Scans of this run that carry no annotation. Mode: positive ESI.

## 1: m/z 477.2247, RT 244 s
163.0732  100 / 239.1263  71 / 105.0318  42 / 117.0901  17 / 164.0762  11 / 240.1290  10 / 241.1296  5 / 123.0430  4 / 106.0358  4 / 258.1039  3 / 118.0924  3 / 475.2714  2.

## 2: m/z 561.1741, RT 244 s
323.0778  100 / 341.0877  48 / 515.1892  27 / 261.1079  22 / 178.9992  20 / 215.0186  16 / 324.0826  14 / 197.0074  14 / 160.9906  14 / 262.1093  12 / 295.0858  8 / 323.1841  8 / 313.8419  7 / 191.0526  7.

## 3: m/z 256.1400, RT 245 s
163.0741  100 / 105.0309  37 / 164.0765  15 / 117.0874  12 / 239.1347  11 / 129.0890  8 / 188.0389  7 / 153.0963  6 / 125.0973  6 / 213.9311  6 / 113.0623  6 / 135.1167  6 / 213.0828  6 / 80.9662  5.

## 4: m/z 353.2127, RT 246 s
351.2073  100 / 241.2179  45 / 295.0557  45 / 257.0699  42 / 115.0497  37 / 122.1023  37 / 165.0833  37 / 291.0430  37 / 163.0791  35 / 335.1774  35 / 301.2177  34 / 333.1422  34 / 195.1024  32 / 258.0974  32.

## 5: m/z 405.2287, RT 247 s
387.2357  100 / 245.1368  25 / 217.1410  19 / 388.2364  18 / 227.1275  14 / 369.2228  14 / 125.0950  7 / 228.1323  6 / 189.1131  6 / 171.1013  6 / 370.2280  5 / 107.0824  4 / 337.1167  3 / 387.1881  3.

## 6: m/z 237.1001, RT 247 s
163.0730  100 / 105.0317  51 / 164.0757  12 / 115.0744  6 / 123.0422  5 / 106.0363  5 / 192.0789  4 / 191.1542  3 / 175.1461  3 / 124.0433  3 / 155.0681  3 / 117.0917  3 / 218.0686  3 / 121.0611  3.

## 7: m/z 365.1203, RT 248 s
363.1813  100 / 243.0943  90 / 151.1091  83 / 227.9698  63 / 327.1960  59 / 335.0719  59 / 223.0872  56 / 261.0957  56 / 186.0811  54 / 325.1744  54 / 105.0332  51 / 137.0580  51 / 251.2003  51 / 275.2012  51.

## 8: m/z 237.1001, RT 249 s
163.0742  100 / 105.0325  50 / 164.0784  16 / 201.0934  8 / 159.0672  7 / 109.0980  6 / 164.1166  6 / 135.0751  6 / 179.1045  6 / 223.1150  6 / 217.1125  5 / 139.0717  5 / 183.1313  5 / 221.1593  5.

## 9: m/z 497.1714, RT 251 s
261.1068  100 / 437.1731  19 / 117.0694  11 / 262.1144  10 / 259.0912  10 / 337.0967  10 / 495.2909  9 / 228.1378  8 / 263.1158  8 / 103.0780  8 / 445.1434  8 / 104.1019  7 / 325.1418  7 / 260.0962  7.

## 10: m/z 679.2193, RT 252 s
365.1321  100 / 337.1030  54 / 338.1039  26 / 366.1371  22 / 287.9645  6 / 416.1714  6 / 249.9789  5 / 427.7494  5 / 441.1841  5 / 515.1945  5 / 225.1268  5 / 269.1397  5 / 367.1452  5 / 407.2401  5.

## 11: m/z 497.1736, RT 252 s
261.1063  100 / 259.0924  39 / 262.1068  15 / 337.1031  12 / 105.0663  11 / 154.0571  8 / 249.1497  8 / 437.1752  7 / 149.0932  7 / 236.9876  7 / 447.2895  7 / 185.0788  7 / 215.0724  7 / 349.1626  7.

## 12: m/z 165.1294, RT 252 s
105.0318  100 / 163.0716  31 / 106.0353  12 / 138.1286  12 / 111.1146  10 / 114.0368  7 / 95.0845  7 / 104.9455  7 / 112.1171  7 / 154.0719  6 / 96.0797  6 / 117.0672  5 / 123.0752  5.

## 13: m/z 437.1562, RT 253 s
377.1548  100 / 235.1310  50 / 378.1562  32 / 317.1379  30 / 435.2688  30 / 435.2342  24 / 435.2018  16 / 111.0441  16 / 402.2181  16 / 201.1088  15 / 435.1869  13 / 91.0550  12 / 95.0458  12 / 117.0673  12.

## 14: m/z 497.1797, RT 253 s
259.0919  100 / 261.1074  37 / 260.0963  14 / 262.1075  10 / 437.1774  7 / 161.0997  3 / 360.6913  3 / 384.1231  3 / 407.2885  3 / 420.0989  2 / 259.0469  2 / 259.1685  2 / 439.1863  2 / 147.1142  2.

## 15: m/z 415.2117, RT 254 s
227.1264  100 / 261.1072  98 / 125.0947  96 / 259.0951  91 / 171.1035  74 / 397.2259  72 / 189.1088  50 / 401.2166  46 / 181.0494  43 / 364.7733  40 / 228.9796  38 / 339.8197  38 / 298.1613  37 / 413.1732  37.

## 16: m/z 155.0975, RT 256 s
109.0994  100 / 137.0945  46 / 119.0830  18 / 95.0489  15 / 110.1028  15 / 95.0847  10 / 102.0954  9 / 134.9896  8 / 145.0141  8 / 147.0369  8 / 123.0396  7 / 136.9928  7 / 111.0829  7 / 137.1231  6.

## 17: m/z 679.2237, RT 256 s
365.1327  100 / 337.1012  46 / 366.1371  26 / 338.1063  18 / 335.1832  7 / 365.1922  7 / 557.1583  5 / 149.0593  5 / 196.1423  5 / 207.1376  5 / 367.1406  5 / 461.7344  5 / 226.1453  5 / 328.2431  5.

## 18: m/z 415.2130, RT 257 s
227.1261  100 / 171.0995  90 / 397.2215  61 / 189.1093  35 / 125.0943  26 / 261.1046  25 / 235.1336  22 / 399.2380  22 / 209.1138  21 / 228.1323  21 / 363.2370  20 / 397.2745  20 / 401.2160  20 / 105.0454  19.

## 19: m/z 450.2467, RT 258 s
415.2299  100 / 227.1246  87 / 245.1358  64 / 397.2194  37 / 416.2334  23 / 228.1270  14 / 125.0930  13 / 398.2231  11 / 246.1400  8 / 171.0993  7 / 229.1478  6 / 91.0531  6 / 399.2305  6 / 417.2640  6.

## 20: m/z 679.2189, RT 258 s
365.1338  100 / 337.1034  51 / 366.1377  18 / 367.1442  10 / 338.1012  10 / 263.0731  7 / 331.2035  6 / 509.5828  6 / 91.0550  5 / 392.2471  5 / 442.1829  5 / 245.0682  5 / 281.1566  5 / 367.2494  5.

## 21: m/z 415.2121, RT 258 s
227.1262  100 / 171.0993  68 / 125.0943  58 / 97.0997  40 / 397.2273  40 / 193.1233  39 / 189.1108  37 / 261.1024  34 / 401.2233  28 / 97.0625  27 / 134.9203  27 / 177.0844  26 / 341.3313  25 / 130.0735  25.

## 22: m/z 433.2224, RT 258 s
415.2303  100 / 227.1251  91 / 245.1360  34 / 397.2177  25 / 228.1292  16 / 107.0826  14 / 416.2329  13 / 398.2185  10 / 352.1859  10 / 171.0976  9 / 417.2464  9 / 431.2354  8 / 295.1466  7 / 345.6905  7.

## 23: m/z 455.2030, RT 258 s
261.1087  100 / 193.0279  68 / 149.0569  65 / 159.1048  65 / 272.1490  65 / 415.1566  62 / 198.0683  59 / 265.1300  59 / 278.0913  59 / 369.1874  59 / 416.2204  59 / 175.0103  57 / 177.0536  57 / 191.1020  57.

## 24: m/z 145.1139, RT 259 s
103.0742  100 / 115.0731  91 / 117.0898  54 / 109.1001  29 / 127.1107  21 / 110.1012  16 / 104.0777  16 / 115.0262  14 / 125.0939  13 / 97.0821  12 / 111.0818  12 / 104.0098  11 / 126.9744  11 / 91.0494  11.

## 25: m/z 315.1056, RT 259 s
149.0583  100 / 105.0319  29 / 313.1559  15 / 124.0433  9 / 150.0601  9 / 107.0469  9 / 149.1346  7 / 135.0867  6 / 276.0792  6 / 154.0744  6 / 250.0923  6 / 133.0975  5 / 177.0924  5 / 305.0391  5.

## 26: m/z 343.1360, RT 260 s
163.0735  100 / 105.0322  71 / 164.0762  27 / 106.0363  12 / 326.2041  10 / 237.1042  9 / 183.0682  9 / 249.1248  8 / 327.1887  8 / 163.1148  7 / 233.1895  7 / 151.0662  7 / 149.0580  6 / 199.1358  6.

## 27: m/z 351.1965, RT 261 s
151.0911  100 / 349.1937  75 / 349.1620  73 / 173.0474  68 / 340.1605  64 / 249.1404  61 / 107.0621  59 / 147.0442  55 / 193.0721  55 / 247.1111  55 / 292.1158  55 / 195.1135  50 / 238.0417  50 / 333.3018  50.

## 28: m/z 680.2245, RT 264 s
365.1333  100 / 337.1021  53 / 366.1373  35 / 338.1019  22 / 351.2115  8 / 677.3776  6 / 339.1042  5 / 554.6646  5 / 177.0557  5 / 354.1998  5 / 538.3189  5 / 658.3265  5 / 677.1946  5 / 281.0999  5.

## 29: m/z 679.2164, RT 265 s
365.1329  100 / 337.1031  33 / 366.1339  19 / 137.0556  7 / 105.0331  5 / 315.1885  5 / 429.9151  4 / 677.4241  4 / 283.0633  4 / 330.0828  4 / 334.1771  4 / 463.1752  4 / 338.1092  4 / 355.1658  4.

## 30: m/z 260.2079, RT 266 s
106.0843  100 / 199.1657  57 / 242.2142  36 / 228.0687  15 / 228.7568  14 / 155.1101  14 / 219.0943  14 / 247.0860  14 / 109.1021  13 / 120.9932  13 / 137.1347  13 / 222.0470  13 / 139.0683  13 / 143.0408  13.

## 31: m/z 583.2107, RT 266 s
581.3015  100 / 580.3623  91 / 269.1039  87 / 189.0844  84 / 117.0672  81 / 268.1621  81 / 275.1516  81 / 549.2322  81 / 129.0710  78 / 419.0643  78 / 159.0846  75 / 301.1381  75 / 495.0609  75 / 107.0805  72.

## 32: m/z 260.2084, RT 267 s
106.0846  100 / 199.1671  39 / 200.1735  17 / 107.0894  9 / 159.0821  7 / 113.0609  6 / 196.0838  6 / 106.0564  6 / 171.9741  6 / 219.0854  6 / 241.1313  6 / 111.0754  6 / 140.0758  6 / 250.1267  6.

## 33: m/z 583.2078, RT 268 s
337.1000  100 / 267.1553  72 / 523.2141  72 / 581.3664  68 / 581.2814  66 / 440.1741  53 / 143.0836  47 / 282.0439  47 / 537.2952  47 / 182.1102  45 / 261.1116  45 / 441.1465  45 / 545.9382  45 / 212.1550  43.

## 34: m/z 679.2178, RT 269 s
365.1338  100 / 337.1033  62 / 366.1361  28 / 338.1058  7 / 367.1392  5 / 261.1133  4 / 335.2063  3 / 339.1025  3 / 105.0322  3 / 371.7281  3 / 209.0850  3 / 245.1428  3 / 265.0004  3 / 583.3640  3.

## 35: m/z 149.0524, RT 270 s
105.0326  100 / 109.0626  17 / 131.0435  16 / 132.0062  16 / 104.0655  15 / 106.0339  14 / 130.0054  14.

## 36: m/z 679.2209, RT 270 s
365.1328  100 / 337.1012  68 / 366.1385  29 / 338.1058  10 / 367.1404  10 / 295.8484  6 / 363.1724  6 / 531.9993  6 / 337.1624  6 / 588.5135  6 / 169.1207  5 / 239.1396  5 / 599.3962  5 / 194.1205  5.

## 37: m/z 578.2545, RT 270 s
337.1012  100 / 365.1351  29 / 261.1069  25 / 338.1047  24 / 441.2104  18 / 442.2099  14 / 576.3123  14 / 381.1872  14 / 261.1429  13 / 339.1035  13 / 366.1353  12 / 262.1029  11 / 149.0520  9 / 320.1885  9.

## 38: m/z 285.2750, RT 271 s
240.2301  100 / 241.2316  22 / 242.2325  11 / 155.1076  10 / 267.2708  9 / 209.1137  8 / 103.1245  8 / 216.1058  8 / 139.1091  7 / 125.1283  7 / 135.0773  7 / 197.9032  7 / 238.9996  7 / 261.1083  7.

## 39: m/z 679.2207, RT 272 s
365.1334  100 / 337.1015  34 / 366.1375  22 / 338.1046  16 / 339.1113  6 / 173.0604  5 / 173.1311  4 / 339.1820  4 / 450.5204  4 / 576.6320  4 / 147.0827  4 / 331.2070  4 / 629.1465  4 / 138.0606  4.

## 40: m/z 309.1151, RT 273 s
291.1869  100 / 273.1632  90 / 107.0147  72 / 204.0956  70 / 218.1036  70 / 307.1790  68 / 229.0305  65 / 201.1088  63 / 250.2650  63 / 105.0312  58 / 106.0359  58 / 160.9911  55 / 212.1376  55 / 220.1018  55.

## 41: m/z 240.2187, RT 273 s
163.0732  100 / 105.0315  52 / 183.1745  11 / 106.0359  9 / 164.0768  9 / 208.1201  9 / 95.0167  8 / 169.0819  8 / 139.9898  8 / 217.0713  8 / 238.1897  8 / 109.0584  8 / 109.0988  8 / 195.0523  8.

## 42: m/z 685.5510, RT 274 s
240.2300  100 / 343.2943  88 / 344.2954  23 / 241.2322  15 / 255.1163  8 / 484.7595  8 / 569.0140  8 / 237.1193  7 / 527.1040  7 / 650.3571  7 / 599.5375  7 / 99.0450  7 / 236.8928  7 / 444.0955  7.

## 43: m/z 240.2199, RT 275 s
163.0735  100 / 105.0312  75 / 123.0422  27 / 164.0746  23 / 183.1689  19 / 238.0172  16 / 193.0831  16 / 106.0341  15 / 219.1149  14 / 105.0026  13 / 145.0500  13 / 217.1241  13 / 127.0685  13 / 158.9493  13.

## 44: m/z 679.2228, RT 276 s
365.1350  100 / 337.1013  50 / 366.1362  23 / 338.1075  17 / 367.1440  6 / 92.0556  5 / 259.1427  5 / 335.1627  5 / 675.3918  5 / 337.1726  4 / 522.1721  4 / 131.0827  4 / 143.0788  4 / 375.1707  4.

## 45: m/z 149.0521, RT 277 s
105.0327  100 / 129.0618  19 / 128.9489  17 / 104.8722  16 / 121.0259  16 / 145.1002  16 / 132.0067  14.

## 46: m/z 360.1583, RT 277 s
163.0730  100 / 105.0317  22 / 164.0758  16 / 298.2693  5 / 238.0999  4 / 265.1784  4 / 307.2389  4 / 313.1797  4 / 106.0339  4 / 130.9797  4 / 339.1710  4 / 305.2160  3 / 335.0207  3 / 149.0835  3.

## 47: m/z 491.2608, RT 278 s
273.1687  100 / 401.2148  62 / 473.2730  60 / 402.2166  21 / 202.1151  17 / 474.2712  15 / 274.1702  15 / 201.1104  12 / 111.0420  11 / 165.0895  11 / 453.3315  11 / 187.1102  10 / 255.1543  9 / 275.0790  8.

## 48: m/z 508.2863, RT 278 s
473.2735  100 / 273.1668  99 / 401.2132  82 / 291.1794  30 / 474.2802  25 / 201.1092  24 / 101.0608  21 / 111.0404  16 / 131.0776  13 / 129.0536  13 / 189.8972  13 / 491.2873  13 / 337.0893  12 / 151.0367  11.

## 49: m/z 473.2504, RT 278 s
261.1088  100 / 401.2106  94 / 227.1254  83 / 453.2481  75 / 265.1187  72 / 201.1097  65 / 181.1161  57 / 402.2152  54 / 111.0440  43 / 308.1371  42 / 129.0573  40 / 233.0679  40 / 454.3094  40 / 259.0883  38.

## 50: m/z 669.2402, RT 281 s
337.1019  100 / 227.1390  77 / 125.0594  67 / 169.0996  67 / 291.0396  62 / 270.9989  58 / 517.2789  54 / 127.0729  50 / 145.0955  50 / 250.0922  50 / 279.0004  50 / 131.0844  48 / 135.0751  48 / 353.1947  48.

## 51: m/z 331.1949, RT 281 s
149.0580  100 / 105.0310  21 / 189.1116  11 / 171.0963  11 / 195.9948  8 / 150.0619  8 / 122.9209  7 / 125.0937  7 / 178.1664  6 / 259.0532  5 / 165.1344  5 / 255.1449  5 / 121.0624  5 / 178.9856  5.

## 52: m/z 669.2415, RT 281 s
183.1125  100 / 163.0729  96 / 169.0981  67 / 287.1184  65 / 429.1910  62 / 365.1389  58 / 263.1170  54 / 496.5928  54 / 247.9869  52 / 486.7883  52 / 496.8144  52 / 167.0807  50 / 228.1469  50 / 381.0625  50.

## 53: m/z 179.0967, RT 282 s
123.0425  100 / 161.0955  77 / 162.0948  70 / 105.0315  62 / 149.0229  38 / 147.0273  29 / 151.1101  29 / 129.0190  28 / 95.9726  27 / 103.0518  27 / 147.0659  27 / 163.1298  27 / 151.0246  26 / 159.9661  26.

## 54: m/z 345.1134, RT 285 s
163.0739  100 / 105.0315  37 / 164.0762  18 / 240.2294  10 / 117.0715  4 / 232.0917  4 / 275.2010  4 / 227.1210  4 / 222.1033  3 / 287.0847  3 / 294.2229  3 / 161.0542  3 / 305.1570  3 / 342.2611  3.

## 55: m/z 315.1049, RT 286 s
149.0576  100 / 105.0305  37 / 177.0872  32 / 313.1549  13 / 150.0608  12 / 266.9687  9 / 257.1527  8 / 295.0420  7 / 133.0998  7 / 180.0982  7 / 182.9913  7 / 249.0557  7 / 297.2454  7 / 312.0515  7.

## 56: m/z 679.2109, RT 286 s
365.1336  100 / 337.1006  48 / 366.1353  28 / 338.1075  12 / 676.3613  6 / 538.8218  5 / 347.2410  5 / 194.1676  5 / 243.0940  5 / 675.3765  4 / 183.1151  4 / 190.1192  4 / 235.0634  4 / 358.1960  4.

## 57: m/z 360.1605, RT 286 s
163.0733  100 / 105.0320  36 / 164.0791  12 / 323.2268  5 / 239.2303  4 / 297.1323  4 / 201.1074  4 / 259.1652  4 / 211.1572  4 / 143.1169  4 / 248.1341  4 / 284.2017  4 / 95.0826  4 / 106.0324  4.

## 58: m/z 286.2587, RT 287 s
268.2602  100 / 243.0494  83 / 247.2361  72 / 133.0953  69 / 238.9906  69 / 103.0721  64 / 107.0868  64 / 116.9963  64 / 129.0868  64 / 227.2001  61 / 256.2068  61 / 201.1835  58 / 223.0644  58 / 270.2827  58.

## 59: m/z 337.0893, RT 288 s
335.2174  100 / 149.0521  7 / 321.2462  7 / 245.1461  6 / 105.0319  6 / 312.0551  6 / 147.0708  6 / 301.1728  6 / 99.0786  5 / 252.1149  5 / 298.0756  5 / 111.0818  5 / 149.1273  5 / 197.0121  5.

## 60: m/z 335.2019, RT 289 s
149.0575  100 / 333.1999  75 / 150.0609  65 / 105.0302  31 / 106.0346  22 / 151.0735  22 / 277.1175  21 / 254.0886  19 / 290.1043  18 / 295.0524  18 / 196.9954  17 / 190.1166  17 / 198.9956  17 / 244.2162  17.

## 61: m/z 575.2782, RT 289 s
337.1019  100 / 365.1335  31 / 557.2931  25 / 261.1075  25 / 387.1967  25 / 401.2129  22 / 558.2883  18 / 383.2040  18 / 366.1296  15 / 338.1019  13 / 227.1241  13 / 213.1149  12 / 428.1404  12 / 125.0937  11.

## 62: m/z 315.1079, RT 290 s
149.0581  100 / 105.0324  47 / 313.1589  15 / 150.0602  11 / 279.1932  10 / 177.0880  9 / 238.0970  8 / 209.1139  8 / 294.1140  7 / 139.9594  7 / 159.1123  7 / 192.1396  7 / 267.2125  7 / 271.7294  7.

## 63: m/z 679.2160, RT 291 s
365.1331  100 / 337.1027  60 / 367.1337  11 / 366.1351  11 / 338.1048  9 / 367.2106  8 / 119.0470  5 / 265.1754  5 / 617.3787  5 / 369.2219  5 / 555.7188  5 / 651.5393  5 / 303.1566  4 / 448.2449  4.

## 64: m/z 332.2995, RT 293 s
149.0581  100 / 105.0319  25 / 150.0607  18 / 279.2296  9 / 269.1204  7 / 107.0847  7 / 160.0793  7 / 189.0599  6 / 282.0475  6 / 253.0533  6 / 141.0883  5 / 201.1610  5 / 229.1721  5 / 297.2420  5.

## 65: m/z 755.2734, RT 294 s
337.1030  100 / 366.1405  85 / 149.0910  75 / 455.2016  74 / 554.2606  72 / 365.1320  66 / 210.1446  62 / 444.1003  57 / 752.3796  57 / 753.4527  57 / 133.0633  55 / 753.2962  55 / 515.2211  53 / 165.0784  51.

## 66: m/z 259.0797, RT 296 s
163.0741  100 / 211.2025  67 / 228.1200  65 / 181.1591  48 / 213.2542  46 / 111.0797  44 / 113.0222  44 / 257.2390  40 / 151.1102  38 / 187.0587  38 / 125.1307  37 / 160.1096  37 / 203.1810  29.

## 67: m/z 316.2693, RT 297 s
149.0582  100 / 105.0325  44 / 150.0597  12 / 280.2623  10 / 281.2668  8 / 290.1281  8 / 298.2713  7 / 125.0996  7 / 137.0511  7 / 178.0951  6 / 314.1743  6 / 162.1335  6 / 111.1154  6 / 147.9933  6.

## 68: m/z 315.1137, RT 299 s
149.0574  100 / 105.0313  29 / 150.0622  19 / 177.0885  12 / 106.0347  9 / 313.1590  7 / 169.1131  7 / 246.1465  7 / 213.1148  6 / 149.0813  6 / 277.2174  6 / 150.1001  6 / 256.1178  6 / 109.1015  5.

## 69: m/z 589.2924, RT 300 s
571.3063  100 / 401.2145  91 / 415.2295  74 / 553.3013  73 / 227.1248  50 / 383.2035  50 / 397.2188  47 / 402.2156  36 / 572.3160  35 / 416.2343  29 / 535.2823  27 / 125.0933  25 / 398.2222  22 / 213.1104  21.

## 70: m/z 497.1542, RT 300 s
261.1075  100 / 262.1105  45 / 238.1155  36 / 494.2981  35 / 452.1428  33 / 111.0776  32 / 365.1304  32 / 187.1675  29 / 209.1484  29 / 461.2888  29 / 495.1632  29 / 177.0034  28 / 169.0976  27 / 187.0234  27.

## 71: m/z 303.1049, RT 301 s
301.1396  100 / 261.1086  61 / 193.0916  40 / 222.1124  40 / 144.0867  39 / 301.2523  35.

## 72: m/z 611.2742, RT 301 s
365.1402  100 / 293.2044  98 / 375.2018  72 / 331.0699  67 / 315.1147  59 / 227.1751  57 / 435.0855  57 / 231.0874  52 / 476.2354  52 / 485.7365  52 / 116.0606  50 / 214.0737  50 / 366.1417  50 / 337.2153  48.

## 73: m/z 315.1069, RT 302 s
149.0579  100 / 105.0324  32 / 177.0890  20 / 150.0596  19 / 279.2303  8 / 147.1220  7 / 222.1005  7 / 259.1237  6 / 111.0776  6 / 99.0786  6 / 106.0364  6 / 163.0725  6 / 227.1601  6 / 272.1097  6.

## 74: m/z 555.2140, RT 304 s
495.2256  100 / 227.1212  79 / 105.0291  74 / 365.1328  72 / 386.1803  70 / 115.0498  63 / 145.0971  60 / 181.1164  58 / 433.6998  58 / 261.1021  56 / 355.0612  56 / 553.3163  56 / 131.0836  53 / 173.1496  53.

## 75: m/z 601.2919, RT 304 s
365.1321  100 / 261.1090  18 / 366.1370  17 / 583.3171  13 / 413.2102  12 / 397.2101  10 / 335.1849  8 / 417.1866  7 / 165.1320  7 / 227.1225  7 / 450.7320  7 / 123.0798  7 / 367.2001  7 / 583.2543  7.

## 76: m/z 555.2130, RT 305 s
539.3126  100 / 227.1252  97 / 553.2471  92 / 475.2449  85 / 261.1118  82 / 521.3530  82 / 510.7012  77 / 553.3677  72 / 502.3294  69 / 373.1981  64 / 225.1516  62 / 390.2261  62 / 107.0848  59 / 117.0685  59.

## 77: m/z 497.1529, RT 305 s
261.1058  100 / 445.3117  52 / 419.6836  44 / 211.0273  42 / 461.2649  42 / 125.0618  40 / 259.0854  40 / 320.2458  40 / 262.1538  39 / 277.0767  39 / 316.9490  39 / 377.1801  39 / 455.2724  39 / 159.1074  37.

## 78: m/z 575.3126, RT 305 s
387.2351  100 / 337.1024  83 / 557.3304  79 / 415.2304  59 / 539.3182  50 / 227.1262  48 / 365.1349  47 / 558.3311  36 / 338.1080  36 / 388.2400  33 / 369.2264  31 / 245.1392  30 / 261.1080  27 / 416.2339  21.

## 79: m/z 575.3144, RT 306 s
387.2365  100 / 337.1012  79 / 557.3289  73 / 227.1239  64 / 539.3206  54 / 369.2247  51 / 415.2306  49 / 365.1325  38 / 261.1060  36 / 558.3323  34 / 245.1357  23 / 397.2207  23 / 540.3171  23 / 388.2410  21.

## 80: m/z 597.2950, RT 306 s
595.3403  100 / 595.2931  32 / 277.1936  25 / 231.0813  25 / 228.1410  24 / 388.2336  23 / 550.6453  23 / 292.1567  22 / 384.2089  22 / 587.5353  22 / 230.0730  21 / 365.1341  21 / 478.4767  21 / 553.2703  20.

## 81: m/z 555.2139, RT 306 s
337.0953  100 / 131.0837  92 / 537.3291  78 / 267.2027  63 / 237.1291  61 / 105.0332  59 / 495.2130  59 / 125.0906  49 / 243.1517  49 / 351.2501  49 / 399.2438  49 / 512.0588  49 / 553.2713  49 / 111.0797  47.

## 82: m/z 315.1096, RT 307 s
149.0579  100 / 105.0311  30 / 177.0879  22 / 313.1569  22 / 150.0587  20 / 105.0678  14 / 106.0339  13 / 277.2089  11 / 157.0875  9 / 197.0233  9 / 215.0463  9 / 237.1854  9 / 279.2284  9 / 303.1161  9.

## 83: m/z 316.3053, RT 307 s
149.0579  100 / 105.0325  23 / 300.2886  15 / 279.2246  14 / 106.0826  13 / 177.0887  11 / 150.0582  9 / 243.0526  9 / 195.0025  6 / 195.1340  6 / 133.1045  6 / 280.1974  6 / 143.1099  5 / 145.0381  5.

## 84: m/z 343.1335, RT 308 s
163.0731  100 / 105.0311  43 / 164.0770  18 / 319.1380  8 / 151.0784  6 / 163.1121  6 / 186.1380  6 / 341.0873  5 / 311.2303  5 / 325.1815  5 / 209.1225  5 / 293.2145  5 / 305.1573  5 / 327.0796  4.

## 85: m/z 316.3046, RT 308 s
149.0584  100 / 105.0314  53 / 150.0602  17 / 106.0354  16 / 279.2299  12 / 177.0875  11 / 168.1115  11 / 300.2858  11 / 219.1769  8 / 111.0797  8 / 123.1163  8 / 152.0747  7 / 165.1703  7 / 229.0549  7.

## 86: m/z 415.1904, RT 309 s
119.0836  100 / 135.0792  28 / 413.2834  22 / 401.2136  21 / 120.0879  13 / 91.0534  10 / 147.0611  8 / 107.0909  8 / 413.1814  8 / 129.0522  7 / 245.1400  7 / 315.1570  7 / 92.0576  7 / 111.0420  7.

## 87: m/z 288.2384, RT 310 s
106.0846  100 / 227.1988  49 / 107.0881  14 / 270.2393  12 / 228.2004  11 / 183.1704  5 / 271.2401  3 / 149.1347  3 / 227.2620  3.

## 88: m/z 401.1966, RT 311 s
201.1105  100 / 273.1706  48 / 255.1585  37 / 183.1017  33 / 202.1161  29 / 129.0530  24 / 353.2167  21 / 111.0394  20 / 258.1022  19 / 399.3100  19 / 279.0904  18 / 320.6693  17 / 144.9807  17 / 229.1181  17.

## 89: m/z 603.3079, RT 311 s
415.2297  100 / 227.1253  77 / 567.3157  62 / 365.1332  57 / 397.2198  49 / 416.2306  44 / 585.3245  40 / 586.3286  31 / 261.1083  20 / 125.0954  19 / 398.2240  13 / 171.0982  13 / 549.2990  12 / 569.3339  11.

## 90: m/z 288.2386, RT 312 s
106.0850  100 / 227.1991  41 / 270.2411  8 / 107.0870  4 / 228.2014  4 / 201.1081  2 / 95.0827  2 / 183.1749  2.

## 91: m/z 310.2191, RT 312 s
291.1871  100 / 219.0533  74 / 121.1004  71 / 254.8657  63 / 91.0608  61 / 107.0518  61 / 109.1001  61 / 268.3122  61 / 123.0798  58 / 145.1004  58 / 163.1121  55 / 192.1065  55 / 215.0755  55 / 217.1624  55.

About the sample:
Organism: Homo sapiens
Mass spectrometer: maXis
Study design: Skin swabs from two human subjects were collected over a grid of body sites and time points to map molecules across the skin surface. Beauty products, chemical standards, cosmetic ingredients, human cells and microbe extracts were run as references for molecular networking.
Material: skin swab
Title: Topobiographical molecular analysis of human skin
